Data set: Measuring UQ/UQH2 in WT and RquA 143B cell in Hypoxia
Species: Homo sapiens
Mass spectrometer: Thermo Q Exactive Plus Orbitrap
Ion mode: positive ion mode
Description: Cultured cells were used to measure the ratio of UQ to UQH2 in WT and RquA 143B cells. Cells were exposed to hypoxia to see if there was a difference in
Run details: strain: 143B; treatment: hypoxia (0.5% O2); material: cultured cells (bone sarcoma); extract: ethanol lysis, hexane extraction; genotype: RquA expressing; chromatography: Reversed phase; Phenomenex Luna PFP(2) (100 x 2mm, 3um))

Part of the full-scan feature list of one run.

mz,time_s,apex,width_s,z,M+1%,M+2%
746.387,42,6.4e4,3,-,-,-
804.553,42,4.3e4,1,-,-,-
794.062,42,5.5e4,12,-,-,-
863.513,42,4.9e4,1,-,-,-
828.694,43,8.8e4,9,-,-,-
791.569,43,6.6e4,1,-,-,-
760.058,43,4.8e4,7,-,-,-
871.694,43,8.9e4,4,-,-,-
886.515,43,7.4e4,5,-,-,-
845.536,43,7.1e4,6,-,-,-
761.216,43,5.4e4,1,-,-,-
610.595,43,3.5e4,4,-,-,-
872.542,43,3.5e4,3,-,-,-
846.507,43,7.6e4,3,-,-,-
746.326,43,7.4e4,3,-,-,-
876.541,43,4.9e4,2,-,-,-
871.551,43,3.5e4,5,-,-,-
786.300,43,8.4e4,2,-,-,-
786.368,43,7.9e4,2,-,-,-
606.554,43,5.2e4,3,-,-,-
807.084,43,4.0e4,2,-,-,-
702.543,43,3.5e4,2,-,-,-
760.957,44,5.4e4,1,-,-,-
804.554,44,4.2e4,1,-,-,-
604.618,44,3.4e4,3,-,-,-
888.530,44,6.3e4,1,-,-,-
827.680,44,6.3e4,1,-,-,-
892.676,44,4.4e4,8,-,-,-
787.070,44,4.2e4,6,-,-,-
905.585,44,6.6e4,1,-,-,-
928.506,44,5.2e4,3,-,-,-
781.059,44,3.9e4,1,-,-,-
867.539,44,4.9e4,2,-,-,-
786.107,44,3.5e4,2,-,-,-
860.618,44,8.7e4,1,-,-,-
763.051,44,5.8e4,1,-,-,-
857.575,44,5.0e4,2,-,-,-
805.569,44,4.3e4,3,-,-,-
772.077,44,8.5e4,2,-,-,-
803.097,44,5.0e4,3,-,-,-
